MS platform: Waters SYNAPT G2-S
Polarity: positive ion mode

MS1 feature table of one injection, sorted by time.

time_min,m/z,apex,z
0.75,133.920,1.3e2,-
0.75,244.865,1.1e2,-
0.77,114.959,2.7e2,-
0.77,158.955,2.1e2,-
0.77,281.099,1.6e2,-
0.77,196.906,5.8e1,-
0.78,268.909,4.2e2,-
0.78,218.923,2.3e2,-
0.78,218.865,2.0e2,-
0.78,241.883,2.0e2,-
0.78,201.859,1.0e2,-
0.78,183.089,7.7e1,-
0.80,222.957,1.9e2,-
0.80,174.144,1.3e2,-
0.82,127.973,3.5e2,-
0.82,170.970,2.0e2,-
0.82,98.978,1.1e2,-
0.83,142.954,1.6e2,-
0.83,280.870,1.4e2,-
0.84,140.961,2.0e2,-
0.84,112.963,1.6e2,-
0.84,293.108,1.4e2,-
0.84,97.984,9.7e1,-
0.84,284.235,9.5e1,-
0.88,175.105,1.2e2,-
0.88,347.820,9.1e1,-
0.90,136.925,2.1e2,-
0.90,187.122,1.8e2,-
0.90,177.122,1.1e2,-
0.90,222.123,1.1e2,-
0.90,159.964,8.8e1,-
0.91,138.983,2.7e2,-
0.91,116.969,1.8e2,-
0.91,202.892,1.2e2,-
0.91,158.090,6.2e1,-
0.93,122.053,1.2e2,-
0.94,192.944,3.8e2,-
0.94,197.123,1.6e2,-
0.94,140.997,1.5e2,-
0.94,98.965,1.4e2,-
0.94,179.987,1.4e2,-
0.94,136.917,1.3e2,-
0.96,192.139,1.5e2,-
0.96,105.026,1.5e2,-
0.96,139.959,1.5e2,-
0.96,173.865,1.3e2,-
0.96,120.005,9.0e1,-
0.98,99.963,1.8e2,-
0.99,150.909,8.6e1,-
1.00,93.968,2.4e2,-
1.00,109.962,2.2e2,-
1.00,149.019,1.5e2,-
1.00,86.946,1.3e2,-
1.00,179.059,1.2e2,-
1.00,301.082,7.5e1,-
1.01,131.077,1.2e2,-
1.01,182.960,9.4e1,-
1.03,127.974,2.5e2,-
1.03,246.860,2.4e2,-
1.03,309.938,1.5e2,-
1.05,127.972,3.9e2,-
1.05,191.938,3.1e2,-
1.05,279.864,2.7e2,-
1.05,100.950,2.6e2,-
1.05,141.979,2.2e2,-
1.05,105.955,2.0e2,-
1.05,82.006,1.6e2,-
1.05,136.914,1.6e2,-
1.05,357.848,1.0e2,-
1.05,208.940,1.0e2,-
1.05,233.910,9.8e1,-
1.05,193.928,9.8e1,-
1.05,168.948,9.3e1,-
1.09,111.962,3.0e2,-
1.09,131.923,2.9e2,-
1.09,200.141,2.7e2,-
1.09,140.955,2.0e2,-
1.09,193.925,1.8e2,-
1.09,201.883,1.7e2,-
1.09,135.985,1.7e2,-
1.09,138.958,1.5e2,-
1.09,284.236,1.2e2,-
1.09,207.980,8.2e1,-
1.10,156.036,3.5e2,-
1.10,192.935,2.1e2,-
1.10,118.080,1.4e2,-
1.13,241.882,2.5e2,-
1.13,258.882,2.2e2,-
1.13,236.936,1.9e2,-
1.13,156.958,1.6e2,-
1.13,172.127,1.5e2,-
1.13,219.052,1.5e2,-
1.13,211.924,8.5e1,-
1.14,171.144,4.0e2,-
1.14,197.127,1.9e2,-
1.14,174.144,1.7e2,-
1.14,288.921,3.8e2,-
1.14,140.994,1.7e2,-
1.14,193.916,1.0e2,-
1.15,229.137,2.3e2,-
1.15,214.138,2.0e2,-
1.15,130.002,1.1e2,-
1.16,104.002,3.1e2,-
1.16,220.932,2.8e2,-
1.16,391.266,2.2e2,-
1.16,143.953,2.1e2,-
1.16,138.958,1.6e2,-
1.16,157.076,1.1e2,-
1.17,226.948,4.4e2,-
1.17,413.270,2.5e2,-
1.17,285.882,1.6e2,-
1.17,158.957,1.5e2,-
1.17,201.883,1.4e2,-
1.17,112.961,7.3e1,-
1.17,173.071,6.6e1,-
1.17,131.943,1.8e2,-
1.17,307.861,1.7e2,-
1.17,161.089,1.2e2,-
1.17,105.027,9.9e1,-
1.18,229.139,1.7e2,-
1.18,177.123,1.0e2,-
1.18,190.929,2.7e2,-
1.18,78.978,1.6e2,-
1.21,192.155,3.3e2,-
1.21,181.930,2.4e2,-
1.21,183.959,1.5e2,-
1.21,124.949,1.3e2,-
1.21,86.011,1.3e2,-
1.21,179.910,1.0e2,-
1.21,328.877,9.7e1,-
1.21,163.033,7.6e1,-
1.23,284.294,1.8e2,-
1.23,167.911,1.6e2,-
1.23,186.998,6.3e1,-
1.23,151.916,4.3e2,-
1.23,154.977,3.9e2,-
1.23,114.959,2.8e2,-
1.23,194.111,2.7e2,-
1.23,223.904,1.8e2,-
1.23,279.862,1.5e2,-
1.23,162.932,1.1e2,-
1.23,232.942,9.9e1,-
1.25,192.944,3.2e2,-
1.25,156.955,2.0e2,-
1.25,166.953,1.7e2,-
1.25,176.978,1.6e2,-
1.25,241.881,1.5e2,-
1.25,150.908,1.5e2,-
1.25,193.926,1.5e2,-
1.29,142.957,2.8e2,-
1.29,131.924,2.6e2,-
1.29,92.959,1.1e2,-
1.31,200.140,3.5e2,-
1.31,192.934,1.9e2,-
1.31,161.007,1.7e2,-
1.31,177.942,1.5e2,-
1.31,236.934,1.3e2,-
1.31,272.876,1.0e2,-
1.31,262.856,8.9e1,-
1.31,238.892,7.4e1,-
1.33,182.956,3.0e2,-
1.33,168.949,2.1e2,-
1.33,131.076,1.5e2,-
1.34,140.063,2.0e2,-
1.34,88.974,1.1e2,-
1.34,145.029,1.0e2,-
1.34,158.970,6.5e1,-
1.36,109.963,1.4e2,-
1.38,181.928,2.5e2,-
1.38,293.109,1.1e2,-
1.39,149.017,2.9e2,-
1.39,142.953,1.7e2,-
1.39,209.976,1.6e2,-
1.41,95.966,3.0e2,-
1.41,312.326,1.8e2,-
1.41,207.980,1.3e2,-
1.41,92.993,1.1e2,-
1.41,144.986,6.6e1,-
1.42,131.944,1.7e2,-
1.42,174.143,1.5e2,-
1.42,124.949,1.3e2,-
1.43,134.936,3.3e2,-
1.43,197.125,1.7e2,-
1.44,104.002,3.2e2,-
1.44,154.977,2.9e2,-
1.44,284.236,1.7e2,-
1.44,413.274,1.6e2,-
1.44,195.997,1.1e2,-
1.45,194.949,1.6e2,-
1.45,199.176,1.6e2,-
1.46,192.944,4.4e2,-
1.46,166.952,2.3e2,-
1.46,98.963,1.9e2,-
1.46,143.953,1.6e2,-
1.46,199.145,1.3e2,-
1.46,103.948,8.8e1,-
1.50,122.053,2.0e2,-
1.50,204.114,7.8e1,-
1.52,214.913,3.8e2,-
1.52,142.960,3.5e2,-
1.52,193.925,1.8e2,-
1.52,136.916,1.7e2,-
1.53,130.960,1.8e2,-
1.53,309.938,1.6e2,-
1.53,241.882,1.4e2,-
1.53,179.057,9.0e1,-
1.53,223.904,8.9e1,-
1.53,201.883,1.8e2,-
1.53,219.054,1.6e2,-
1.53,70.934,1.2e2,-
1.53,170.114,8.0e1,-
1.54,194.113,2.9e2,-
1.54,142.953,1.5e2,-
1.54,208.941,9.9e1,-
1.55,207.982,8.8e1,-
1.56,151.916,2.3e2,-
1.56,138.957,1.3e2,-
1.56,96.964,8.3e1,-
1.56,101.933,8.0e1,-
1.56,209.924,3.8e2,-
1.56,105.027,2.1e2,-
1.56,229.138,1.7e2,-
1.56,94.958,1.6e2,-
1.56,112.949,1.2e2,-
1.57,177.123,1.6e2,-
1.57,347.821,1.6e2,-
1.58,126.981,2.8e2,-
1.58,413.272,2.0e2,-
1.58,190.931,1.6e2,-
1.58,219.932,1.2e2,-
1.58,194.933,1.1e2,-
1.58,182.981,1.0e2,-
1.58,117.928,9.1e1,-
1.60,222.954,1.6e2,-
1.61,183.108,2.9e2,-
1.61,172.972,2.4e2,-
1.61,116.969,2.3e2,-
1.61,236.933,1.2e2,-
1.61,92.993,1.2e2,-
1.61,115.958,1.0e2,-
1.61,171.972,8.6e1,-
1.62,197.128,1.0e2,-
1.63,268.907,1.5e2,-
1.63,140.961,2.7e2,-
1.63,125.980,2.4e2,-
1.63,193.926,1.9e2,-
1.65,192.946,2.3e2,-
1.65,91.046,6.6e1,-
1.66,183.110,2.5e2,-
1.66,192.142,1.6e2,-
1.66,118.080,1.8e2,-
1.66,124.949,1.7e2,-
1.66,145.028,1.2e2,-
1.66,302.080,1.1e2,-
1.66,127.949,1.1e2,-
1.66,208.939,1.1e2,-
1.71,114.960,3.0e2,-
1.71,200.141,2.6e2,-
1.71,213.884,2.3e2,-
1.71,92.959,1.7e2,-
1.71,135.073,1.5e2,-
1.71,145.949,1.3e2,-
1.71,114.975,9.0e1,-
1.72,161.007,2.3e2,-
1.72,192.935,2.0e2,-
1.72,284.295,1.8e2,-
1.72,143.953,1.1e2,-
1.72,136.916,2.2e2,-
1.72,140.996,1.9e2,-
1.72,122.053,1.4e2,-
1.72,140.063,1.0e2,-
1.73,126.965,3.2e2,-
1.73,156.956,1.8e2,-
1.73,86.946,1.7e2,-
1.73,142.960,1.6e2,-
1.73,134.938,1.4e2,-
1.73,140.953,1.0e2,-
1.73,112.960,9.8e1,-
1.73,136.974,4.9e1,-
1.74,181.929,2.3e2,-
1.74,161.090,2.2e2,-
1.74,194.111,1.5e2,-
1.75,142.957,3.2e2,-
1.75,176.978,1.5e2,-
1.75,160.958,1.1e2,-
1.75,97.984,5.7e1,-
1.76,194.949,1.6e2,-
1.76,130.002,1.4e2,-
1.76,181.101,1.2e2,-
1.77,199.175,2.1e2,-
1.77,138.982,1.4e2,-
1.77,184.880,1.2e2,-
1.77,181.105,1.2e2,-
1.77,152.974,1.1e2,-
1.77,162.929,7.3e1,-
1.77,156.071,9.3e1,-
1.78,104.002,2.5e2,-
1.78,192.945,2.0e2,-
1.78,187.121,1.5e2,-
1.78,101.957,1.1e2,-
1.78,158.968,8.6e1,-
1.81,104.001,3.1e2,-
1.81,166.953,2.9e2,-
1.81,134.935,2.7e2,-
1.81,223.905,1.4e2,-
1.81,281.097,9.0e1,-
1.81,90.969,8.4e1,-
1.82,413.274,1.8e2,-
1.82,176.980,1.6e2,-
1.82,177.122,1.5e2,-
1.82,130.959,1.2e2,-
1.82,112.950,9.2e1,-
1.84,194.114,3.1e2,-
1.84,177.943,2.0e2,-
1.84,125.979,1.9e2,-
1.84,94.959,1.6e2,-
1.84,174.145,1.6e2,-
1.84,218.924,1.3e2,-
1.84,182.129,8.5e1,-
1.84,192.155,3.6e2,-
1.84,258.883,1.4e2,-
1.85,141.977,2.7e2,-
1.85,131.923,2.3e2,-
1.85,222.124,1.1e2,-
1.85,229.137,9.8e1,-
1.85,407.242,8.6e1,-
1.86,172.127,1.9e2,-
1.86,199.179,1.5e2,-
1.86,391.268,1.1e2,-
1.86,191.912,7.2e1,-
1.87,149.018,2.2e2,-
1.87,124.950,1.8e2,-
1.87,312.328,1.3e2,-
1.87,219.053,1.0e2,-
1.87,272.878,9.6e1,-
1.87,197.124,2.8e2,-
1.87,131.944,1.1e2,-
1.87,93.968,1.0e2,-
1.87,260.937,1.0e2,-
1.87,105.026,1.0e2,-
1.88,182.956,2.2e2,-
1.88,138.966,1.8e2,-
1.88,206.912,6.9e1,-
1.89,135.983,1.1e2,-
1.89,246.860,2.5e2,-
1.89,154.977,1.9e2,-
1.89,383.263,1.0e2,-
1.89,96.964,8.7e1,-
1.89,140.952,8.2e1,-
1.93,173.074,1.8e2,-
1.93,154.982,1.2e2,-
1.93,195.119,1.1e2,-
1.93,130.959,9.2e1,-
1.93,184.989,3.7e2,-
1.93,98.978,2.1e2,-
1.93,98.964,1.7e2,-
1.93,114.977,1.5e2,-
1.95,284.236,1.5e2,-
1.95,184.878,1.4e2,-
1.95,131.997,1.2e2,-
1.95,92.959,1.2e2,-
1.95,179.911,1.1e2,-
1.95,174.143,2.9e2,-
1.95,179.058,1.8e2,-
1.95,190.940,1.1e2,-
1.95,70.934,5.7e1,-
1.95,140.961,2.7e2,-
1.95,192.935,2.3e2,-
1.95,193.926,1.9e2,-
1.95,279.863,1.2e2,-
1.96,219.053,1.4e2,-
1.96,136.070,9.0e1,-
1.96,99.962,2.5e2,-
1.96,201.883,1.6e2,-
1.96,156.956,1.3e2,-
1.96,218.925,1.3e2,-
1.96,168.992,1.1e2,-
1.96,130.002,1.1e2,-
1.96,296.905,9.6e1,-
1.96,195.999,9.5e1,-
1.97,196.908,1.9e2,-
1.98,134.936,3.2e2,-
1.98,131.076,1.2e2,-
2.00,200.141,3.3e2,-
2.00,214.916,2.2e2,-
2.01,171.143,3.8e2,-
2.01,214.137,2.4e2,-
2.01,209.978,1.7e2,-
2.01,177.944,1.5e2,-
2.01,90.968,1.0e2,-
2.01,163.034,9.1e1,-
2.03,230.887,3.8e2,-
2.03,168.948,1.6e2,-
2.03,166.953,1.6e2,-
2.03,126.980,1.3e2,-
2.03,181.928,1.6e2,-
2.03,192.142,1.4e2,-
2.03,274.877,9.6e1,-
2.04,301.073,2.8e2,-
2.04,172.970,2.2e2,-
